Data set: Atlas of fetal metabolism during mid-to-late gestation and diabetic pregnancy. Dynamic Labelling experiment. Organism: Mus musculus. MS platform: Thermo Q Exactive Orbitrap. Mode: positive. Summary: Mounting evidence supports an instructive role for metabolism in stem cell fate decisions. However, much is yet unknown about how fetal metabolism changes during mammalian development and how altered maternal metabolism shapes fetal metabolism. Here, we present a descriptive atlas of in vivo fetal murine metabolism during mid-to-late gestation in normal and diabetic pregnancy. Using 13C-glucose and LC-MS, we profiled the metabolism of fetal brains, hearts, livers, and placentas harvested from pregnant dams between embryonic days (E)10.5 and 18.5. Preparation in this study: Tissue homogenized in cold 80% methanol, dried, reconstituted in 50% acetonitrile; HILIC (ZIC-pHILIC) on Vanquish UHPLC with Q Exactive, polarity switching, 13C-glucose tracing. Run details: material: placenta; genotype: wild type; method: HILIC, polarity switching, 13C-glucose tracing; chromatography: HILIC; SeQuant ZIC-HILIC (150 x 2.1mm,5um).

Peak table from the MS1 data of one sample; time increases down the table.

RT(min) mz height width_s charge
19.98 119.086 7.1e3 37 -
19.98 354.917 4.8e3 234 -
19.98 687.924 4.5e3 197 -
19.98 377.933 3.9e3 53 -
19.98 117.091 3.0e3 33 -
20.04 452.880 1.9e4 313 -
20.04 291.170 3.9e3 23 -
20.04 285.180 3.6e3 30 -
20.04 445.119 3.5e3 62 -
20.04 461.137 3.2e3 40 -
20.09 375.936 2.0e4 316 -
20.09 390.876 1.1e4 300 -
20.09 317.933 4.4e3 83 -
20.09 224.127 3.8e3 151 -
20.09 96.045 3.8e3 79 -
20.09 141.066 3.4e3 59 -
20.09 178.035 2.6e3 26 -
20.15 209.060 3.9e3 142 -
20.15 394.876 3.8e3 102 -
20.15 203.107 3.4e3 30 -
20.15 786.781 3.3e3 33 -
20.20 194.098 7.9e3 221 -
20.20 276.940 6.9e3 263 -
20.20 340.915 3.9e3 132 -
20.20 691.792 2.7e3 20 -
20.20 131.081 2.6e3 23 -
20.26 334.960 5.8e3 247 -
20.26 162.076 4.9e3 398 -
20.26 240.170 4.8e3 108 -
20.26 353.933 4.2e3 184 -
20.26 188.128 3.8e3 99 -
20.26 120.026 3.0e3 16 -
20.31 209.068 1.9e4 260 -
20.37 212.075 8.2e3 59 -
20.37 280.983 7.8e3 287 -
20.37 290.917 6.7e3 253 -
20.37 212.118 4.6e3 59 -
20.37 183.138 3.6e3 63 -
20.42 215.102 7.8e3 231 -
20.42 112.076 6.7e3 43 -
20.42 143.070 3.8e3 257 -
20.42 132.102 3.7e3 188 -
20.42 368.894 3.7e3 33 -
20.48 423.182 1.1e4 151 -
20.48 97.040 3.9e3 99 -
20.48 379.873 3.9e3 98 -
20.48 113.090 3.8e3 26 -
20.48 138.091 3.6e3 109 -
20.48 215.016 3.3e3 59 -
20.53 572.825 7.0e3 231 -
20.53 367.910 4.1e3 43 -
20.53 227.200 3.5e3 39 -
20.53 198.930 3.4e3 39 -
20.58 88.076 9.5e4 82 -
20.58 119.040 6.4e4 82 -
20.58 159.076 4.8e3 26 -
20.58 438.853 2.7e3 13 -
20.64 221.017 9.1e3 280 -
20.64 594.806 4.4e3 154 -
20.64 160.967 4.1e3 53 -
20.69 376.899 8.6e3 290 -
20.69 271.143 7.3e3 158 -
20.69 394.889 5.9e3 198 -
20.75 656.251 1.0e4 112 -
20.75 612.817 7.3e3 253 -
20.75 206.067 4.0e3 194 -
20.75 133.101 4.0e3 161 -
20.75 153.066 3.8e3 39 -
20.75 332.185 3.6e3 46 -
20.75 317.996 3.5e3 43 -
20.75 145.097 3.5e3 26 -
20.75 376.837 2.9e3 30 -
20.81 216.066 1.2e4 359 -
20.81 446.167 9.3e3 125 -
20.81 536.164 5.8e3 570 -
20.81 222.946 5.3e3 211 -
20.81 322.904 4.9e3 168 -
20.81 340.915 4.7e3 135 -
20.81 118.069 4.5e3 138 -
20.81 238.179 3.6e3 33 -
20.81 213.184 3.6e3 17 -
20.81 299.956 3.5e3 112 -
20.81 493.864 3.2e3 26 -
20.86 296.925 8.3e4 378 -
20.86 140.971 4.1e4 395 -
20.86 338.894 1.2e4 250 -
20.86 416.871 1.1e4 237 -
20.86 322.879 6.0e3 39 -
20.86 132.065 5.6e3 440 -
20.86 231.134 4.8e3 429 -
20.86 169.133 4.8e3 345 -
20.86 340.881 4.1e3 65 -
20.86 156.138 3.8e3 62 -
20.86 195.138 3.7e3 30 -
20.86 461.137 3.5e3 33 -
20.86 251.000 3.1e3 26 -
20.91 374.903 9.1e4 347 -
20.91 212.078 1.4e4 118 -
20.91 144.993 1.3e4 310 -
20.91 690.795 8.1e3 283 -
20.91 300.909 6.3e3 131 -
20.91 200.128 4.4e3 373 -
20.91 366.869 4.2e3 49 -
20.91 112.116 3.9e3 17 -
20.91 209.154 3.8e3 29 -
20.91 140.107 3.6e3 33 -
20.91 542.814 3.5e3 26 -
20.91 137.071 3.0e3 36 -
20.91 84.081 2.9e3 20 -
20.97 445.164 4.3e4 191 -
20.97 146.081 5.6e3 405 -
20.97 476.837 4.7e3 253 -
20.97 774.776 4.3e3 46 -
20.97 110.072 4.0e3 128 -
21.02 95.061 9.8e4 13 -
21.02 234.089 6.6e3 92 -
21.02 94.066 5.0e3 622 -
21.02 100.979 4.3e3 154 -
21.02 240.943 4.2e3 144 -
21.02 184.920 4.2e3 56 -
21.02 313.983 3.4e3 82 -
21.02 362.022 3.4e3 46 -
21.02 182.117 3.1e3 36 -
21.08 379.899 4.9e3 135 -
21.08 146.117 4.8e3 49 -
21.08 177.127 3.9e3 26 -
21.08 228.006 3.8e3 56 -
21.08 87.045 3.7e3 39 -
21.13 212.071 4.8e3 29 -
21.13 284.920 4.4e3 141 -
21.13 141.066 3.3e3 29 -
21.13 129.957 3.1e3 39 -
21.13 373.944 2.9e3 33 -
21.19 236.072 3.9e4 381 -
21.19 297.960 3.1e4 323 -
21.19 585.989 6.8e3 287 -
21.19 315.928 5.1e3 191 -
21.19 344.887 5.0e3 53 -
21.19 152.070 4.9e3 174 -
21.19 227.102 4.8e3 36 -
21.19 199.096 4.0e3 115 -
21.19 89.071 3.8e3 164 -
21.19 447.159 3.7e3 82 -
21.19 264.159 3.7e3 85 -
21.19 438.854 3.0e3 26 -
21.24 95.061 1.0e5 16 -
21.24 212.105 6.1e4 394 -
21.24 88.040 5.0e3 405 -
21.24 263.082 4.1e3 52 -
21.24 298.959 4.0e3 98 -
21.30 88.076 8.9e4 16 -
21.30 130.050 5.1e3 405 -
21.35 212.111 1.4e4 266 -
21.35 400.882 1.2e4 330 -
21.35 234.133 5.6e3 314 -
21.35 352.937 5.6e3 273 -
21.35 556.852 5.0e3 307 -
21.35 206.089 3.7e3 108 -
21.35 222.963 3.7e3 23 -
21.35 160.967 3.6e3 33 -
21.35 123.067 3.3e3 53 -
21.40 119.086 7.8e3 125 -
21.40 312.944 7.3e3 243 -
21.40 204.123 4.6e3 362 -
21.40 200.938 4.0e3 33 -
21.40 95.040 3.8e3 95 -
21.40 382.875 3.2e3 49 -
21.40 102.128 3.0e3 20 -
21.46 438.883 5.4e3 154 -
21.46 223.980 5.0e3 273 -
21.46 215.016 4.5e3 89 -
21.46 194.137 3.1e3 56 -
21.51 195.982 7.6e3 181 -
21.51 356.891 6.1e3 344 -
21.51 454.871 5.6e3 95 -
21.51 368.894 5.1e3 118 -
21.51 259.964 4.2e3 125 -
21.51 198.079 4.0e3 85 -
21.57 88.076 8.7e4 62 -
21.57 311.944 4.9e4 256 -
21.57 352.920 4.8e4 296 -
21.57 257.967 2.9e4 276 -
21.57 274.993 2.4e4 250 -
21.57 179.990 1.7e4 263 -
21.57 300.922 1.4e4 253 -
21.57 338.907 1.3e4 247 -
21.57 277.957 1.3e4 201 -
21.57 234.967 1.0e4 194 -
21.57 554.814 9.3e3 240 -
21.57 142.005 7.6e3 270 -
21.57 242.158 7.0e3 270 -
21.57 147.113 4.0e3 333 -
21.57 151.075 3.8e3 20 -
21.57 175.997 3.7e3 53 -
21.57 122.003 3.7e3 89 -
21.57 152.107 3.6e3 33 -
21.57 571.951 3.2e3 52 -
21.63 180.003 1.5e4 194 -
21.63 294.930 7.5e3 201 -
21.63 235.964 7.2e3 181 -
21.63 313.941 5.6e3 224 -
21.63 212.067 5.1e3 46 -
21.68 256.983 2.7e4 266 -
21.68 212.081 2.5e4 313 -
21.68 278.941 8.4e3 188 -
21.68 212.127 8.4e3 33 -
21.68 254.063 7.6e3 181 -
21.68 182.085 6.0e3 303 -
21.68 173.092 3.8e3 66 -
21.68 298.914 3.2e3 72 -
21.68 332.185 3.2e3 56 -
21.74 197.017 5.8e4 257 -
21.74 198.001 5.0e4 300 -
21.74 273.959 3.5e4 283 -
21.74 155.990 2.7e4 243 -
21.74 293.934 1.9e4 256 -
21.74 199.980 1.1e4 234 -
21.74 346.981 8.2e3 174 -
21.74 335.944 5.8e3 231 -
21.74 471.882 5.2e3 177 -
21.74 175.000 5.0e3 125 -
21.74 454.855 4.7e3 171 -
21.74 187.096 4.2e3 62 -
21.74 317.933 4.0e3 112 -
21.74 177.127 3.8e3 20 -
21.74 183.138 3.4e3 26 -
21.79 233.967 1.0e5 240 -
21.79 274.944 8.8e4 303 -
21.79 193.095 8.7e4 310 -
21.79 174.001 7.0e4 243 -
21.79 351.937 4.4e4 273 -
21.79 250.994 1.8e4 227 -
21.79 251.978 1.3e4 227 -
21.79 275.943 1.0e4 266 -
21.79 216.953 8.5e3 118 -
21.79 538.838 6.5e3 240 -
21.79 199.997 6.2e3 217 -
21.79 431.890 5.8e3 187 -
21.79 810.739 5.8e3 184 -
21.79 396.915 4.9e3 43 -
21.79 294.918 4.4e3 36 -
21.79 299.956 4.3e3 105 -
21.79 153.066 3.2e3 33 -
21.79 188.024 2.9e3 33 -
21.79 284.294 2.9e3 33 -
21.79 232.117 2.8e3 26 -
21.84 378.900 2.4e4 260 1
21.84 219.983 2.4e4 320 -
21.84 234.951 9.9e3 112 -
21.84 329.955 5.4e3 171 -
21.84 393.905 5.0e3 194 -
21.84 99.044 3.6e3 95 -
21.84 199.000 3.5e3 30 -
21.84 195.138 2.8e3 43 -
21.90 214.098 7.0e4 405 -
21.90 78.014 7.8e3 168 -
21.90 160.967 3.8e3 20 -
21.90 392.921 3.4e3 33 -
21.95 212.103 5.0e4 75 -
21.95 212.114 8.4e3 263 -
21.95 275.923 5.1e3 181 -
21.95 418.892 5.0e3 244 -
22.01 212.108 2.5e4 296 -
22.01 494.848 1.3e4 237 -
22.01 215.164 6.4e3 429 -
22.01 316.912 5.8e3 224 -
22.01 79.025 5.6e3 69 -
22.01 496.869 5.3e3 307 -
22.01 137.025 4.0e3 267 -
22.01 90.055 4.0e3 85 -
22.01 141.066 3.8e3 43 -
22.01 240.170 3.7e3 23 -
22.01 293.946 3.3e3 59 -
22.01 378.886 3.0e3 23 -
22.06 119.040 7.0e4 112 -
22.06 102.013 5.1e4 300 -
22.06 163.029 1.3e4 227 -
22.06 96.024 1.1e4 204 -
22.06 79.024 1.1e4 125 -
22.06 178.956 1.1e4 297 -
22.06 178.969 9.3e3 171 -
22.06 234.923 3.5e3 76 -
22.06 84.081 2.9e3 56 -
22.06 171.120 2.8e3 26 -
22.12 120.024 9.6e4 317 -
22.12 145.019 2.3e4 244 -
22.12 256.933 2.0e4 293 -
22.12 334.910 1.1e4 269 -
22.12 174.985 7.7e3 201 -
22.12 569.955 5.1e3 174 -
22.12 498.847 4.2e3 112 -
22.12 294.206 3.8e3 20 -
22.12 493.864 3.6e3 53 -
22.12 113.090 3.5e3 53 -
22.12 128.956 3.2e3 23 -
22.12 774.776 2.7e3 29 -
22.17 156.003 7.4e3 181 -
22.17 156.974 6.1e3 181 -
22.17 294.056 5.1e3 128 -
22.17 238.935 4.1e3 66 -
22.17 394.876 4.1e3 115 -
22.17 117.091 3.7e3 43 -
22.23 360.902 7.4e3 184 -
22.23 571.951 4.7e3 30 -
22.23 116.107 3.2e3 95 -
22.28 162.045 5.6e3 148 -
22.28 156.990 4.9e3 347 -
22.28 126.055 4.3e3 171 -
22.28 124.097 3.7e3 154 -
22.28 786.781 3.4e3 66 -
22.28 206.943 2.9e3 33 -
22.34 196.967 3.7e4 300 -
22.34 200.950 1.1e4 260 -
22.34 139.029 8.2e3 138 -
22.34 112.076 6.9e3 40 -
22.34 260.943 6.3e3 184 -
22.34 298.922 6.1e3 375 -
22.34 228.123 5.0e3 408 -
22.34 344.887 4.4e3 56 -
22.34 415.887 4.2e3 151 -
22.34 372.032 3.9e3 105 -
22.34 200.938 3.6e3 56 -
22.34 129.127 3.6e3 46 -
22.34 244.133 3.5e3 20 -
22.39 244.945 5.0e3 347 -
22.39 656.250 3.8e3 16 -
22.39 534.840 3.4e3 23 -
22.39 165.091 2.9e3 13 -
22.39 282.925 2.9e3 16 -
22.39 153.066 2.8e3 36 -
22.44 278.927 9.4e3 267 -
22.44 274.959 4.6e3 227 -
22.44 691.792 3.7e3 20 -
22.44 373.945 3.5e3 26 -
22.44 137.071 2.6e3 33 -
22.50 80.025 3.4e4 1081 -
22.50 132.102 4.4e3 53 -
22.50 157.988 3.4e3 20 -
22.50 194.137 3.0e3 20 -
22.50 422.838 2.8e3 13 -
22.50 251.000 2.8e3 17 -
22.55 156.987 1.3e4 191 -
22.55 350.051 4.0e3 26 -
22.55 366.869 3.4e3 16 -
22.61 88.076 7.9e4 20 -
22.61 121.019 1.8e4 191 -
22.61 212.117 6.0e3 95 -
22.61 173.017 5.0e3 207 -
22.61 222.963 3.3e3 73 -
22.61 567.979 3.2e3 23 -
22.61 259.964 2.8e3 23 -
22.67 453.871 1.4e4 231 -
22.67 129.091 5.5e3 257 -
22.67 206.067 2.9e3 20 -
22.72 212.078 1.0e4 65 -
22.72 367.911 3.4e3 23 -
22.72 275.956 3.3e3 23 -
22.72 294.918 2.8e3 20 -
22.78 154.053 4.5e3 161 -
22.78 160.967 3.7e3 33 -
22.78 269.004 2.6e3 26 -
22.83 280.121 1.3e4 23 -
22.83 450.010 8.3e3 257 -
22.83 212.063 5.7e3 30 -
22.83 81.026 4.9e3 330 -
22.83 96.045 4.5e3 73 -
22.83 542.814 3.4e3 66 -
22.89 196.080 1.1e4 313 -
22.89 545.997 9.9e3 237 -
22.89 410.017 4.2e3 181 -
22.89 143.070 3.6e3 23 -
23.00 400.243 1.0e5 16 1
23.00 283.165 5.8e4 16 -
23.00 199.169 5.3e4 16 -
23.00 415.210 3.4e4 13 -
23.00 111.117 3.2e4 16 -
23.00 335.196 3.1e4 16 -
23.00 406.221 2.9e4 19 -
23.00 234.179 2.9e4 16 -
23.00 370.233 2.7e4 16 -
23.00 151.096 2.5e4 16 -
23.00 318.938 2.2e4 19 -
23.00 421.172 1.9e4 19 -
23.00 336.180 1.5e4 13 -
23.00 213.184 1.4e4 20 -
23.00 291.170 1.3e4 23 -
23.00 335.157 1.2e4 19 -
23.00 227.102 1.0e4 29 -
23.00 143.107 9.8e3 292 -
23.05 294.206 1.2e5 13 -
23.05 222.148 1.2e5 13 -
23.05 280.263 1.1e5 13 -
23.05 314.305 1.0e5 13 -
23.05 318.299 9.9e4 13 -
23.05 193.159 9.7e4 16 -
23.05 212.164 9.1e4 13 -
23.05 211.169 8.8e4 16 -
23.05 286.273 8.8e4 13 -
23.05 278.211 8.7e4 13 -
23.05 279.159 8.5e4 13 -
